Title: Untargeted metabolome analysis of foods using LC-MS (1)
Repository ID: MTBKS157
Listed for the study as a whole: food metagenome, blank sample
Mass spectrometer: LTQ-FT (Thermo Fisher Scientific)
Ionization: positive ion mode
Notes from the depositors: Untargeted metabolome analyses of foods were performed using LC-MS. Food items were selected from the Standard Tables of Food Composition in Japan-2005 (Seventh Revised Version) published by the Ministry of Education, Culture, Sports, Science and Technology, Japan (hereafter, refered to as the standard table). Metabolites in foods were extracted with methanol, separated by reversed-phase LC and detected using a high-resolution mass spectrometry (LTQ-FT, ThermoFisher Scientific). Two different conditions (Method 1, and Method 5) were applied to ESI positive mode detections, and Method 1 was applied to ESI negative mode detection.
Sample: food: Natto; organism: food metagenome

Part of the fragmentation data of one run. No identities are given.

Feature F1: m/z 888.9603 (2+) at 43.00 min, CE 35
M/Z	I
676.3583	333
677.4096	117
796.3891	105
851.4796	999
852.4560	243
871.4876	84
908.5149	135
909.4990	140
926.5079	144
964.5543	253
1035.5844	105
1149.5679	218
1150.6064	126
1262.6821	99

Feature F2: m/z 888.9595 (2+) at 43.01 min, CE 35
M/Z	I
610.3308	58
676.4421	545
795.4041	61
796.6038	67
851.4893	999
870.6267	120
908.4778	194
909.5314	130
926.4346	135
964.5891	277
1035.6150	171
1149.6370	227
1262.6366	78
1462.8861	59

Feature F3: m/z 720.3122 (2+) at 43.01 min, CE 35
M/Z	I
515.2960	213
574.3939	280
588.0233	148
666.8871	233
675.7468	999
701.3819	571
702.4401	347
710.5153	236
954.5224	209
959.4286	415
1055.2834	271
1079.5573	343
1080.6260	146
1251.5563	516

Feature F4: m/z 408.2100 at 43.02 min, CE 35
M/Z	I
249.1537	112
277.1176	999
390.2102	65

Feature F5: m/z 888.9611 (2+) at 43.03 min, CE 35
M/Z	I
676.3553	323
677.4969	120
851.5196	999
852.5234	329
871.4339	108
908.4540	134
909.4816	188
926.4665	217
964.4424	286
965.5542	114
1035.6056	137
1149.5828	229
1150.6315	130
1262.6626	106

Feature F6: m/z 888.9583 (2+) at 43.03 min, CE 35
M/Z	I
676.4606	597
795.3137	74
796.4536	102
851.4609	999
852.6019	67
870.7966	120
908.4648	126
909.6508	98
926.4872	103
964.5564	266
1035.5105	123
1149.5925	295
1262.6299	115
1375.7285	75

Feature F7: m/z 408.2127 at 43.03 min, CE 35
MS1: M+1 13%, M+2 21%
M/Z	I
249.1370	112
277.1386	999
390.2130	58

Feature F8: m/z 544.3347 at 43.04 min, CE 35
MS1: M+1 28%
M/Z	I
239.1732	55
243.0606	207
261.1643	130
284.1313	70
300.1899	58
326.2201	103
374.2855	273
385.2570	101
395.0821	89
413.1545	999
427.1692	79
498.3417	104
508.4119	53
526.3033	371

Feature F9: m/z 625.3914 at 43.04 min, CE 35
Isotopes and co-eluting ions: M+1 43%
M/Z	I
215.1732	239
269.2122	70
298.1030	122
357.2999	41
383.2993	299
393.2283	75
411.2778	999
425.2490	725
493.0655	42
508.2693	46
510.3591	95
606.4608	62
607.3879	291
615.7162	42

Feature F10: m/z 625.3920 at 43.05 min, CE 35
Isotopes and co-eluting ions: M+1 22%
M/Z	I
215.2025	251
269.1365	57
298.1889	128
383.2657	315
393.1904	63
411.2247	999
425.3225	749
508.3242	48
510.3573	71
512.3726	33
606.3071	44
607.3780	303

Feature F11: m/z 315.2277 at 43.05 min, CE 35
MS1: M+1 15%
M/Z	I
156.0657	999
269.2071	69
297.2216	40

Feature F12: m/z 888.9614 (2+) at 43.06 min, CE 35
M/Z	I
676.5209	255
677.4665	122
851.4733	999
852.5082	360
871.5107	146
908.4904	195
909.4688	150
926.3476	183
964.5103	334
965.5449	101
1035.5444	154
1149.6328	265
1150.6328	135
1772.8307	139

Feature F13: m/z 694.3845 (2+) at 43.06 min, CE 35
M/Z	I
562.2191	55
580.5975	32
587.4570	44
623.0276	60
628.3210	87
637.0236	999
929.5715	92

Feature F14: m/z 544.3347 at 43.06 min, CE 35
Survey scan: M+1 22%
M/Z	I
239.1679	55
243.0635	265
261.0814	118
283.9728	82
300.0856	54
326.2076	92
374.2827	211
385.1828	111
395.1988	67
413.1757	999
427.2595	85
498.3107	77
525.5634	70
526.2906	342

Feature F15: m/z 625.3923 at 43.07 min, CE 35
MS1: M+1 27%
M/Z	I
215.1732	218
269.1432	62
298.1075	107
383.2705	284
393.2805	58
411.3047	999
425.3205	697
508.3286	45
510.2668	45
512.0114	35
607.3104	271

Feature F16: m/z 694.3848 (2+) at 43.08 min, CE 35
M/Z	I
562.2205	40
580.3895	35
587.4789	63
623.0082	100
628.4203	99
637.0132	999
675.3993	31
929.6055	114
1173.8231	31

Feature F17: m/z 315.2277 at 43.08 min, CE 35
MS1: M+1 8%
M/Z	I
156.0815	999
269.1264	53

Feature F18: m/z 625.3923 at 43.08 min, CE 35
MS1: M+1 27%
M/Z	I
215.1604	207
269.1434	44
298.1280	77
383.2691	280
384.3668	43
393.2690	57
411.2268	999
412.2468	126
425.2354	616
426.2541	102
508.2964	39
607.3777	209
608.3797	78

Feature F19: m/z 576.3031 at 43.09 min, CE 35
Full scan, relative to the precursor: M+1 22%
M/Z	I
227.0733	82
277.1906	218
298.1290	332
374.2518	93
390.1456	100
392.2391	64
417.2601	325
418.3008	91
445.2186	999
446.2465	276
505.3307	180
530.3743	88
558.3027	298
559.2867	118

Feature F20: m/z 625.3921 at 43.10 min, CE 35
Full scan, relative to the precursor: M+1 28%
M/Z	I
215.1013	209
269.1323	48
298.1290	106
383.2870	269
384.2405	55
393.3041	81
411.2073	999
412.2252	227
425.2439	671
426.2656	151
508.3817	39
607.4078	236
608.4007	97

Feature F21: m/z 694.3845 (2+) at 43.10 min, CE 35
M/Z	I
580.2087	46
587.4530	55
622.9182	63
628.2986	97
637.0073	999
929.5566	90

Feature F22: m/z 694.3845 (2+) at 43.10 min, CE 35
M/Z	I
587.6131	41
623.1299	71
628.2683	45
637.1414	999
929.5596	76
930.6765	31

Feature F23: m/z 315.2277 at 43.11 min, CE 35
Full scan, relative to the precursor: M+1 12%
M/Z	I
156.0448	999
269.1552	68
297.2451	39

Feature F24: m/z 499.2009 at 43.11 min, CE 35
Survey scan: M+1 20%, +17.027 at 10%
M/Z	I
242.1705	35
290.0553	348
318.1017	999
367.2992	71
383.2149	36
480.3539	51
481.2426	55
482.3111	206

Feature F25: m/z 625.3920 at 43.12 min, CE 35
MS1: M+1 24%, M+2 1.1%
M/Z	I
215.0979	207
269.2252	41
280.0957	32
298.1578	87
383.2595	269
384.3105	63
393.3163	57
411.2233	999
412.3069	186
425.2644	608
426.2903	137
607.4027	207
608.3739	90

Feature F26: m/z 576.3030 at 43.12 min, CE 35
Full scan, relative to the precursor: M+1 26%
M/Z	I
227.1314	72
277.1064	228
280.1823	72
298.1633	305
390.1065	84
417.2119	311
418.3418	79
427.2836	65
445.2259	999
446.3281	217
505.2944	167
530.4457	91
558.2984	292
559.4466	89

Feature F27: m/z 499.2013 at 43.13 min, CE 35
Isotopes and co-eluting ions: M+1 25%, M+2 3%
M/Z	I
242.1451	31
290.0592	406
318.0182	999
367.1861	45
383.3643	48
481.2405	61
482.2830	210

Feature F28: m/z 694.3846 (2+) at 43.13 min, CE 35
M/Z	I
580.5939	40
587.5670	57
623.0836	77
628.3010	49
637.1087	999
929.5961	76
930.6247	32

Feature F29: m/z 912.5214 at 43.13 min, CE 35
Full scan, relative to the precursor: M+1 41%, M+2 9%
M/Z	I
521.2565	100
583.0775	39
606.6358	34
609.4847	44
629.4249	999
634.4724	857
653.5316	73
667.5062	35
730.2506	34
731.6110	47
742.3372	97
814.4396	49
854.7320	55
894.6722	68

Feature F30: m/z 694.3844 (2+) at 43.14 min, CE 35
M/Z	I
580.5784	37
587.6309	60
623.0792	71
628.3932	57
637.1476	999
929.5940	83
930.5710	31

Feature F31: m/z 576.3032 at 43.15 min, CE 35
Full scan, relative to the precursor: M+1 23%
M/Z	I
227.1082	73
277.0811	220
298.1753	358
390.3101	85
408.1628	67
417.2227	286
418.3293	80
427.2300	69
445.2034	999
446.2420	231
505.2791	149
530.3423	101
558.2824	313
559.3824	83

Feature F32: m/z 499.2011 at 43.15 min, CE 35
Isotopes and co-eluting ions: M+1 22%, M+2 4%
M/Z	I
242.2070	54
290.0902	426
301.2216	36
317.9915	999
367.2002	47
481.2845	42
482.2455	287

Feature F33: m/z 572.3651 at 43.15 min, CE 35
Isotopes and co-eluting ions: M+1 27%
M/Z	I
212.9597	123
229.0362	168
243.1965	149
261.1833	125
312.0870	174
342.2111	74
359.3987	102
360.2808	352
413.2279	145
440.4495	216
441.2360	999
455.2253	85
553.3881	149
554.3317	432

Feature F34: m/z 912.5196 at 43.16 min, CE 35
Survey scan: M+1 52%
M/Z	I
326.3378	66
523.1821	95
590.9911	53
606.6827	52
629.5009	917
634.5828	999
660.6331	60
742.1302	102
761.4639	79
775.5350	60
782.5577	56
807.5406	93
850.5317	59
894.6453	86

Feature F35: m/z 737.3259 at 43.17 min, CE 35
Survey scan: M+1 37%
M/Z	I
359.1417	156
430.2186	139
458.2817	378
488.3615	115
506.2722	485
559.2967	174
560.2435	148
577.4069	440
587.3970	132
603.3143	134
605.3488	999
638.1859	164
719.4180	349
720.4586	974

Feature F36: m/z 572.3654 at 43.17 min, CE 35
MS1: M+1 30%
M/Z	I
212.9667	109
228.9782	212
242.9913	94
261.2024	82
312.2892	174
342.1317	92
360.2609	380
413.1967	138
440.3725	129
441.3034	999
454.1468	69
455.3133	77
526.3410	86
554.4016	430

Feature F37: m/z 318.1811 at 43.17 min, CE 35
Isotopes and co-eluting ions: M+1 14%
M/Z	I
301.1380	999

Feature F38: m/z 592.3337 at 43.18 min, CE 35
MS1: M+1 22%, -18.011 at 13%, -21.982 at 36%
M/Z	I
213.1384	204
219.0795	68
247.0764	231
267.1887	151
281.1353	239
312.0609	609
360.1793	131
380.1927	507
414.3619	89
431.2075	496
459.1636	999
573.6523	125
574.4528	195
582.7331	68

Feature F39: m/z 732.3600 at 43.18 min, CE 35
M/Z	I
227.0692	57
431.2400	999
482.1184	65
500.2213	37
510.3806	48
528.3265	103
544.3867	187
594.7360	34
595.4921	73
612.3680	39
613.4814	113
632.3809	82
696.4046	75
714.3594	130

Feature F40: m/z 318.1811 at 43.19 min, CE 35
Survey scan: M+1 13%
M/Z	I
301.1288	999

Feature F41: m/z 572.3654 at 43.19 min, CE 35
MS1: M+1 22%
M/Z	I
213.1407	106
229.0243	215
243.1271	123
261.1882	103
312.1241	159
342.1793	66
360.2966	396
413.1870	133
440.3362	161
441.2679	999
455.2902	65
526.3353	96
553.4479	132
554.3331	438

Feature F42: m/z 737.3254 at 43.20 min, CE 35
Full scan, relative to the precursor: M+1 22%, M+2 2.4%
M/Z	I
334.0696	166
430.1643	161
440.2333	142
458.2136	370
488.1994	142
506.2184	381
559.2169	174
560.2131	219
577.2953	422
587.2938	182
605.3272	999
638.2742	253
719.3660	343
720.3343	932

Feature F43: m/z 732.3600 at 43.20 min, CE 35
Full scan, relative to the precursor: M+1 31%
M/Z	I
227.0570	75
431.3013	999
500.3380	46
510.3617	49
524.3065	36
528.3209	175
544.3523	172
595.4037	79
612.3889	37
613.3397	117
632.4449	102
696.5287	41
713.8199	58
714.4609	112

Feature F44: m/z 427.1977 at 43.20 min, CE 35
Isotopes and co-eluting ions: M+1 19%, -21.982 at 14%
M/Z	I
234.1030	287
262.0948	999
409.4206	93
410.2291	129

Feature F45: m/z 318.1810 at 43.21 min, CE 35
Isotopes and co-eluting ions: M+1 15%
M/Z	I
301.1566	999

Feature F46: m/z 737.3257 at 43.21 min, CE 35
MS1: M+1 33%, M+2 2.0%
M/Z	I
334.1796	142
359.1044	219
430.2073	174
458.2773	314
460.0911	121
506.2084	344
559.2982	181
560.1972	148
577.2803	409
587.2490	217
603.2540	124
605.3345	924
719.3478	248
720.3300	999

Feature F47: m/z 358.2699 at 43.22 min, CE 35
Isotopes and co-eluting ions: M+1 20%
M/Z	I
199.1148	124
227.0314	999

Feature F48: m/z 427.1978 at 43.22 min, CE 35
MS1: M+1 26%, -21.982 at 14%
M/Z	I
234.0972	283
262.0902	999
409.2214	83
410.1792	97

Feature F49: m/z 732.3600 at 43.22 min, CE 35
M/Z	I
227.0790	64
431.2227	999
482.1300	66
500.3874	55
510.3468	42
528.3495	150
544.3821	129
585.3716	38
595.3306	90
613.4197	140
632.3725	161
696.4255	77
713.6307	50
714.4885	162

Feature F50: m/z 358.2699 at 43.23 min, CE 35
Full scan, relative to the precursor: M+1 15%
M/Z	I
199.1297	120
226.9976	999

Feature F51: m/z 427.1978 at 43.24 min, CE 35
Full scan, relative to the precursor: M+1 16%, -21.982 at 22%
M/Z	I
234.0926	328
262.0047	999
409.2480	132
410.1493	119

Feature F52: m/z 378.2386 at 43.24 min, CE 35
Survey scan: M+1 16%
M/Z	I
185.0919	220
212.9989	999
261.0859	42

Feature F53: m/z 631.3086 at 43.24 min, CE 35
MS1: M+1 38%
M/Z	I
227.1414	32
427.1328	49
431.2510	999
613.3124	63

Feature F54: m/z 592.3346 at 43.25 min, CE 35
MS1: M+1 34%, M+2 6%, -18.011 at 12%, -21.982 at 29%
M/Z	I
213.1056	217
219.1030	50
247.1083	237
267.1130	136
281.1288	176
312.1380	531
360.1809	105
380.1480	571
414.2308	76
431.2954	507
459.2088	999
573.4448	83
574.3638	210
582.7199	42

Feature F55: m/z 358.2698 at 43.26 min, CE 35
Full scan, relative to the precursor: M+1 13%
M/Z	I
199.1375	106
227.0229	999

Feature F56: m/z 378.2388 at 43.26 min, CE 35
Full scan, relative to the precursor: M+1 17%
M/Z	I
185.0641	184
213.0210	999
360.0758	41

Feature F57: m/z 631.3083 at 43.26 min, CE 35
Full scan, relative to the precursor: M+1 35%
M/Z	I
227.0224	36
427.2042	44
431.1844	999
613.3914	43

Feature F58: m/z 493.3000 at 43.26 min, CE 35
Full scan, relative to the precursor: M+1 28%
M/Z	I
201.2143	37
231.2385	375
235.1093	119
247.0666	307
263.0512	473
267.1803	35
317.2015	172
362.1775	999
374.2223	53
376.1951	47
394.2561	30
447.2523	114
475.2435	291

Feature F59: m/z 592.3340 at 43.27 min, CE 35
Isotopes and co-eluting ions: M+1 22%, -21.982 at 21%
M/Z	I
213.0661	177
219.1264	74
247.0135	276
267.0907	185
281.1149	209
312.2231	483
360.2308	140
380.1510	512
414.0982	99
427.2770	49
431.2114	505
459.1721	999
573.3719	51
574.2988	308

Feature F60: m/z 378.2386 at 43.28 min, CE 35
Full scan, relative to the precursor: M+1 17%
M/Z	I
185.0761	187
213.0790	999

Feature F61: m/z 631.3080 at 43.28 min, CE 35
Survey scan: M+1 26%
M/Z	I
227.1567	39
427.0867	43
431.2657	999
613.3506	51

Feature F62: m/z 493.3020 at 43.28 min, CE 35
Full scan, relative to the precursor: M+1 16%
M/Z	I
201.1322	33
231.1979	425
235.2043	103
247.0471	267
262.9970	507
267.1625	36
317.0504	181
362.2048	999
374.1435	58
376.2112	56
447.2117	95
475.2767	328

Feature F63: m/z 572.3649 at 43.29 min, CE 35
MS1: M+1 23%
M/Z	I
213.1011	76
229.1047	172
243.1589	83
261.1656	90
312.1120	155
342.1478	55
360.1790	401
361.2604	57
413.2514	96
441.2193	999
442.2192	246
526.2754	52
554.2882	320
555.3074	121

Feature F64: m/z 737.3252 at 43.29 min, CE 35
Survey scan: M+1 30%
M/Z	I
359.1135	111
413.2573	159
441.4410	159
459.2806	185
506.3341	308
507.3370	294
561.3613	107
577.3277	167
578.3742	230
605.3002	356
606.3200	672
639.2823	160
720.3889	479
721.4265	999

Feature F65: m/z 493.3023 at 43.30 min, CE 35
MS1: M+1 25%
M/Z	I
201.1663	54
231.0663	362
235.1437	77
247.1969	205
263.0476	490
267.1951	33
317.1162	151
362.0977	999
376.1923	58
447.2997	62
475.1954	246

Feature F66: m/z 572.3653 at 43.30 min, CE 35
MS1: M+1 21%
M/Z	I
213.0115	86
229.0257	176
243.0576	124
261.0967	119
312.1405	169
342.1345	61
360.1882	401
361.3287	57
413.2555	124
441.2684	999
442.2556	158
526.2936	66
554.2834	354
555.2847	85

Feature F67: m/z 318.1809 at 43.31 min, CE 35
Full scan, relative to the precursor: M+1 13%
M/Z	I
301.4708	93
302.2029	999

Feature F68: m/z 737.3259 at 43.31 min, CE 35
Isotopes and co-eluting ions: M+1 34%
M/Z	I
459.1775	187
489.1974	143
506.2269	241
507.3873	273
577.5313	133
578.3714	366
587.3010	145
605.3692	400
606.2906	630
624.4355	134
638.1829	121
703.3154	119
720.4215	335
721.4453	999

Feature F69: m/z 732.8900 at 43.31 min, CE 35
M/Z	I
227.0925	53
316.2185	31
431.2638	999
432.3726	41
482.2555	55
500.1526	80
510.2191	34
528.3486	112
544.4193	157
595.3139	84
613.3510	150
632.5430	238
696.3261	64
714.3732	117

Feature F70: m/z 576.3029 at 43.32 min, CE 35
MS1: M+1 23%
M/Z	I
227.0969	89
277.1661	252
280.2118	73
298.1633	295
374.3314	66
390.2076	93
417.2723	383
427.2043	114
444.7823	199
445.3853	999
461.2039	63
505.3721	270
530.3590	122
558.2918	381

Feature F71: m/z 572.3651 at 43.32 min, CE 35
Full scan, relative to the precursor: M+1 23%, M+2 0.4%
M/Z	I
213.0199	90
229.0306	178
243.1074	91
261.0889	89
312.1309	153
360.2084	407
361.2964	69
413.2209	104
441.2254	999
442.2384	221
455.1858	45
526.3018	65
554.2961	330
555.3494	98

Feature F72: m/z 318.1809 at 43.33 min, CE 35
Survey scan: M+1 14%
M/Z	I
302.1281	999

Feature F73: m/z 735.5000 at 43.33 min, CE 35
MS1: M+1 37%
M/Z	I
358.2501	583
378.2144	999
490.2474	275
491.2779	821
588.5013	360
613.9011	268
636.9258	274
685.3076	267
686.3211	298
698.7259	297
700.4128	270
702.3525	327
705.7422	359
726.5001	506

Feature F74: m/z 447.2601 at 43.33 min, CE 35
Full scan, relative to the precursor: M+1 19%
M/Z	I
169.0196	79
217.1402	106
219.0891	62
244.9682	168
263.1245	999
287.0771	257
300.2916	169
315.1277	304
316.1571	370
332.1370	862
334.2737	70
401.2962	122
428.2473	64
429.2179	456

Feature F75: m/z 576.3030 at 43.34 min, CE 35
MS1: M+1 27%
M/Z	I
227.0633	111
259.0656	54
277.2133	233
280.2340	56
298.0800	281
374.2263	99
390.1285	54
417.3213	345
427.2075	96
445.1625	999
505.2584	150
530.4186	98
557.4269	131
558.2930	297

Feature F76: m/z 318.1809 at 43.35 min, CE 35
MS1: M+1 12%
M/Z	I
302.2002	999

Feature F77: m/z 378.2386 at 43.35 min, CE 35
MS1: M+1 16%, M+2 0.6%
M/Z	I
185.0843	174
186.0827	98
213.0074	999
214.0867	619

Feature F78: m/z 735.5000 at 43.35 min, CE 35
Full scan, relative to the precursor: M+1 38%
M/Z	I
227.0589	167
358.2945	444
378.2693	999
432.3060	240
433.3965	127
490.5198	166
491.3707	314
588.4818	279
604.4061	220
620.4273	192
670.3647	155
717.3454	466
718.3113	299
726.7045	125

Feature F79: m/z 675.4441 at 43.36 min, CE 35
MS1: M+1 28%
M/Z	I
298.1671	500
464.1894	511
467.4579	689
532.4210	414
546.1609	457
562.6815	608
592.2192	999
603.2938	510
630.7481	549
639.3444	527
656.6391	461
657.3821	743
658.4047	743
665.9893	705

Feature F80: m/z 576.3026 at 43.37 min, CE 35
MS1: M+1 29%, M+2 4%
M/Z	I
227.0085	92
277.1403	201
298.2224	298
374.1315	111
390.0443	86
417.2232	390
427.2272	120
444.4056	141
445.3209	999
505.2564	188
530.3586	123
540.2610	72
557.3275	123
558.2763	351

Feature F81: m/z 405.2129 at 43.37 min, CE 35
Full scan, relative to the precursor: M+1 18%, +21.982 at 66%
M/Z	I
246.2368	42
274.1228	999
285.3333	40
339.3162	57
340.2127	82
377.2520	65
387.1190	67

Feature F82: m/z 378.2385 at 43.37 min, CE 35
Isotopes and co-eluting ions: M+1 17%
M/Z	I
185.0630	156
186.1193	100
213.0527	999
214.0425	703

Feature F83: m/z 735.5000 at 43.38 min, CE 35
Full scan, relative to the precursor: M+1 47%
M/Z	I
358.1200	412
378.2772	999
491.1707	472
544.8586	142
557.3731	123
587.3406	107
588.2044	166
604.4904	196
670.3491	179
691.6764	108
699.3385	114
717.5025	131
718.3271	327
723.6432	145

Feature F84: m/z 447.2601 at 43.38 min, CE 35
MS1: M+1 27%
M/Z	I
217.1499	154
245.1298	395
263.1513	145
287.1284	82
300.3311	334
315.1267	999
316.1600	530
332.2374	210
334.4028	178
361.6984	77
400.7167	89
428.0741	165
429.3111	364
430.2544	86

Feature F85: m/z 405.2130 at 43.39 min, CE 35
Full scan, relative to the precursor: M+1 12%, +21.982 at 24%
M/Z	I
246.1749	50
274.0599	999
387.2549	78

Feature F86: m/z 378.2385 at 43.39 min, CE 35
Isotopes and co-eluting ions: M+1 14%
M/Z	I
185.0554	177
186.1085	152
212.9988	957
213.9973	999
262.0824	33
361.2680	34

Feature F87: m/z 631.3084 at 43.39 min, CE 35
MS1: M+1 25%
M/Z	I
227.0446	68
428.2241	41
431.2535	999
432.2798	874
558.3033	53
613.3859	42
614.3801	54

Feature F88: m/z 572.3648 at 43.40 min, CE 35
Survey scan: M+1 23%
M/Z	I
229.0417	133
230.1503	90
243.1254	80
261.0829	104
312.1688	118
313.1198	125
360.1895	234
361.1907	343
414.3518	100
441.3405	387
442.2245	999
443.2175	163
555.2551	504
556.3568	92

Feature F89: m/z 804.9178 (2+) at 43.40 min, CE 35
M/Z	I
559.6376	130
588.4483	353
608.4052	189
652.4635	121
659.2611	310
668.6983	188
669.4935	424
686.4340	158
687.4693	999
688.5339	135
705.5677	628
769.5154	165
786.5355	243
1081.7043	117

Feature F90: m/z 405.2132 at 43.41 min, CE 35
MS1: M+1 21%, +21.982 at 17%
M/Z	I
246.1968	39
274.1444	999
387.0895	47

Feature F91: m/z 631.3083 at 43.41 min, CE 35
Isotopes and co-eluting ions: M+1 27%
M/Z	I
227.0855	64
427.1888	75
428.3179	37
431.2597	966
432.2119	999
558.1462	45
613.3415	41
614.3693	77
